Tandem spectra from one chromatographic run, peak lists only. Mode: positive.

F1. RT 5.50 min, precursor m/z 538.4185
# strong, > 50 %
538.4173
# medium, 15–50 %
281.0485 281.0650 505.1057 521.1204

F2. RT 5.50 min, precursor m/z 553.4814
# strong, > 50 %
553.4741 553.4841
# medium, 15–50 %
536.4586 536.4717
# weak, ≤ 15 %
109.0964

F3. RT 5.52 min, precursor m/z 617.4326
# strong, > 50 %
617.4200 617.4305 617.4410 617.4516 617.4586
# medium, 15–50 %
617.3954 617.4095 617.4727
# weak, ≤ 15 %
617.1672 617.2410 617.3182 617.3779 617.4867 617.5464 617.7430

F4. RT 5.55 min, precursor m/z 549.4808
# strong, > 50 %
549.4850
# medium, 15–50 %
59.0622 540.8813 540.9109

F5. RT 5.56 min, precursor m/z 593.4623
# strong, > 50 %
593.4537
# medium, 15–50 %
584.9108 593.4605 593.4674
# weak, ≤ 15 %
59.0612 585.4269 591.5965

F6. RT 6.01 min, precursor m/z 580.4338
# strong, > 50 %
580.4258 580.4326 580.4395
# weak, ≤ 15 %
133.0849 177.1162 507.2830 520.0725 522.3046 536.7660 539.2567 545.4623 545.4987 558.3542 578.6673

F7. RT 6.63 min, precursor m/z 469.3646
# strong, > 50 %
469.3583 469.3675
# weak, ≤ 15 %
59.0633 351.2510 407.8034 409.7888 409.9261 410.1550 411.1743 426.1925 428.0292

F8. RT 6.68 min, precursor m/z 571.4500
# strong, > 50 %
571.4445
# medium, 15–50 %
562.9079 571.4580

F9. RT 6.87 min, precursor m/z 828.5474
# strong, > 50 %
828.5380
# medium, 15–50 %
828.5461
# weak, ≤ 15 %
184.0788

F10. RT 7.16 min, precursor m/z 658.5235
# strong, > 50 %
658.5221
# medium, 15–50 %
497.3748 497.3875
# weak, ≤ 15 %
641.4733 641.5127

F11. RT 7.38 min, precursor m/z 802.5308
# strong, > 50 %
802.5422
# weak, ≤ 15 %
184.0637 387.1781

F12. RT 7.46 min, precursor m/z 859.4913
# strong, > 50 %
859.4973
# medium, 15–50 %
599.4856 599.4926 599.4995 599.5063 599.5133 599.5237 859.4807
# weak, ≤ 15 %
81.0466

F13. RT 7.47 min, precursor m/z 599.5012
# strong, > 50 %
599.4966 599.5070
# weak, ≤ 15 %
59.0613 203.1791 313.2746 597.6922

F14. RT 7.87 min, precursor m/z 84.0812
# strong, > 50 %
84.0799 84.0825
# medium, 15–50 %
84.0773
# weak, ≤ 15 %
56.0494

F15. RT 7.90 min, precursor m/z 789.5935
# strong, > 50 %
731.5291 731.5405 789.5840 789.5919 789.6038
# medium, 15–50 %
731.5137 731.5596

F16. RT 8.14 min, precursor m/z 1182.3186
# strong, > 50 %
1182.3033 1182.3276
# medium, 15–50 %
780.5504 802.5161 802.5320 802.5441 803.5290 803.5410
# weak, ≤ 15 %
781.5652 803.5170

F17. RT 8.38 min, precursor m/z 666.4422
# strong, > 50 %
666.4401
# weak, ≤ 15 %
59.0645 622.7334 622.7828 622.8497 636.9130 638.3651 644.7351

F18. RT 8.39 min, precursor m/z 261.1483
# strong, > 50 %
200.9678
# medium, 15–50 %
57.0751 59.0614 113.0276 114.0589 125.1282 148.9839 155.1760 156.9747 157.0313 177.0733 178.9641 198.1933 200.0555 205.1859

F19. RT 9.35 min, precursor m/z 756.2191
# strong, > 50 %
729.5869
# medium, 15–50 %
114.9373 184.0675 732.5361 739.5777 752.5638

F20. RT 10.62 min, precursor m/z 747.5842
# strong, > 50 %
747.5802 747.5918
# weak, ≤ 15 %
184.0694 745.1639

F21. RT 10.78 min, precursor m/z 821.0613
# strong, > 50 %
762.5747 762.5825 762.5903 762.5981 763.5778
# medium, 15–50 %
762.6137 763.6012 821.0681

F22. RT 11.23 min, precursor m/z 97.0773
# strong, > 50 %
97.0773
# weak, ≤ 15 %
55.0575 56.0526 56.0600 82.0569

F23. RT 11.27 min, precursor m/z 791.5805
# strong, > 50 %
786.5936 786.6015
# medium, 15–50 %
786.5540 786.5658 786.5777 786.6094 786.6213 791.5785
# weak, ≤ 15 %
785.6547

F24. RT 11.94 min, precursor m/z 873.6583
# strong, > 50 %
873.6541 873.6624
# medium, 15–50 %
815.6009 815.6089 815.6210 815.6332
# weak, ≤ 15 %
814.6368 815.6493

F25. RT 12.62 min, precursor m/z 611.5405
# strong, > 50 %
611.5414
# medium, 15–50 %
313.2737 314.2722 338.2837 576.4831 576.4967 576.5035 576.5103

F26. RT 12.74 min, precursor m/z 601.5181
# strong, > 50 %
601.5031 601.5135 601.5239
# medium, 15–50 %
601.4061 601.4268 601.4338 601.4442 601.4615 601.4753 601.4892 601.4962 601.9224 601.9606
# weak, ≤ 15 %
601.8531 601.9155

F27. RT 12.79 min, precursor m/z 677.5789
# strong, > 50 %
677.5691 677.5801
# medium, 15–50 %
59.0635 59.0689
# weak, ≤ 15 %
301.1280 553.7930 557.9035 589.8724 592.9235 594.3590 617.3420 619.5275 633.8770 655.2516

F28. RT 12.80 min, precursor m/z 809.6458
# strong, > 50 %
809.6364 809.6484
# medium, 15–50 %
788.6081
# weak, ≤ 15 %
617.8336 788.5962

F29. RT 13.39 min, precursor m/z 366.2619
# strong, > 50 %
88.1124 88.1150 366.2606 366.2660
# weak, ≤ 15 %
84.0839 87.8658 90.0271

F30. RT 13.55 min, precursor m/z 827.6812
# strong, > 50 %
827.6778 827.6899
# weak, ≤ 15 %
184.0705 725.5874 763.9225 764.6217 765.8842

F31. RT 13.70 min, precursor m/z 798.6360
# strong, > 50 %
798.6350 798.6470
# medium, 15–50 %
773.6349 773.6467 773.6585 773.6742
# weak, ≤ 15 %
184.0669 773.6152 773.6663

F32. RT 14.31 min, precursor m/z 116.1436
# strong, > 50 %
116.1443
# weak, ≤ 15 %
74.0982

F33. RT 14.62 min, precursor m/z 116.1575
# strong, > 50 %
74.0983
# weak, ≤ 15 %
72.0812

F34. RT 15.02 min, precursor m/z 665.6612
# strong, > 50 %
647.6318 647.6426 647.6569 647.6677 665.6544 665.6617 665.6689
# medium, 15–50 %
647.6174

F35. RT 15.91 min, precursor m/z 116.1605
# strong, > 50 %
74.0982
# weak, ≤ 15 %
72.0834

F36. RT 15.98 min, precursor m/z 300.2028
# strong, > 50 %
283.1679 283.1750 283.1798 300.2071
# medium, 15–50 %
133.0834 283.1608 300.1997
# weak, ≤ 15 %
89.0632 177.1145 242.0526 283.2939

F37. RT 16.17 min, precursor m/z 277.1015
# strong, > 50 %
277.1019
# medium, 15–50 %
218.9986
# weak, ≤ 15 %
59.0699 158.0098 218.9024

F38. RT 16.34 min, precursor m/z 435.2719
# strong, > 50 %
435.2677 435.2736
# weak, ≤ 15 %
59.0590 59.0644 179.0278 377.1343 377.1946

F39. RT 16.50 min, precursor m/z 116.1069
# strong, > 50 %
74.0980
# weak, ≤ 15 %
72.0797 72.0845

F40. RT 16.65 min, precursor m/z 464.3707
# strong, > 50 %
447.1089 447.1178 447.1238
# medium, 15–50 %
74.0984 464.3670

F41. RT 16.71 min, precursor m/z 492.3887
# strong, > 50 %
102.1266 102.1295 102.1324 492.3875
# medium, 15–50 %
59.0657
# weak, ≤ 15 %
60.0820

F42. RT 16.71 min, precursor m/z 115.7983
# strong, > 50 %
74.0984
# weak, ≤ 15 %
72.0824

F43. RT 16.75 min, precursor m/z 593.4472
# strong, > 50 %
593.4467 593.4536
# medium, 15–50 %
584.9209

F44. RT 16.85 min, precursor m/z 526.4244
# strong, > 50 %
526.4302
# medium, 15–50 %
468.2820 468.2912 468.2973 468.3065 509.3923 509.4019 526.4172 526.4237

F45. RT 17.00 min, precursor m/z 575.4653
# strong, > 50 %
575.4670 575.4738
# medium, 15–50 %
59.0633 575.4568

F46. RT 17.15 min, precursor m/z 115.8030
# strong, > 50 %
74.0981
# weak, ≤ 15 %
72.0821

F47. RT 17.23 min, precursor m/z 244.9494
# strong, > 50 %
244.9497
# medium, 15–50 %
80.9551 104.9936 184.9886 185.0193 185.9757

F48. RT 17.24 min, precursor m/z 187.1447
# strong, > 50 %
169.9639 187.1432
# medium, 15–50 %
88.0209 104.9892 104.9950 145.0947 169.9731
# weak, ≤ 15 %
127.9523

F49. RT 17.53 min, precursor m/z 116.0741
# strong, > 50 %
74.0981
# weak, ≤ 15 %
72.0833

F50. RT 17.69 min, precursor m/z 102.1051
# strong, > 50 %
60.0490 60.0851
# medium, 15–50 %
58.0697 74.0981

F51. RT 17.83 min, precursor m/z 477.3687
# strong, > 50 %
477.3633 477.3756
# medium, 15–50 %
59.0601 59.0666 269.0334 433.0426 477.3695

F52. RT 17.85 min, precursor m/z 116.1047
# strong, > 50 %
74.0982
# weak, ≤ 15 %
72.0846

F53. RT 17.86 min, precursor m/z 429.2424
# strong, > 50 %
429.2467
# weak, ≤ 15 %
370.9377

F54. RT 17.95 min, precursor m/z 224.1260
# strong, > 50 %
224.1281
# weak, ≤ 15 %
58.0720 121.0665 165.0541 165.0595 182.1629 207.1575

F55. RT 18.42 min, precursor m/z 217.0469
# strong, > 50 %
158.0064 158.0099 158.0152 217.0482
# medium, 15–50 %
98.9715 129.1312 139.0191 155.0702 158.0845 199.1629

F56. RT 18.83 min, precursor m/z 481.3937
# strong, > 50 %
481.3875 481.3999
# weak, ≤ 15 %
88.1111 394.2567

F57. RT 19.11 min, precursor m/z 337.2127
# strong, > 50 %
59.0656 337.2112
# medium, 15–50 %
337.2164
# weak, ≤ 15 %
216.9458 230.8982 235.1405 236.1382 250.9559 254.1443

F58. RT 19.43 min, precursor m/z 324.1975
# strong, > 50 %
205.0841 279.1612 324.2007
# medium, 15–50 %
149.0231 223.1095 238.9081 279.1470 307.2487

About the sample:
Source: Homo sapiens
Preparation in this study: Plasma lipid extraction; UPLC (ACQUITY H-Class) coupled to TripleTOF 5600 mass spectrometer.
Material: plasma
Clinical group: cervical intraepithelial neoplasia grade 1
Project: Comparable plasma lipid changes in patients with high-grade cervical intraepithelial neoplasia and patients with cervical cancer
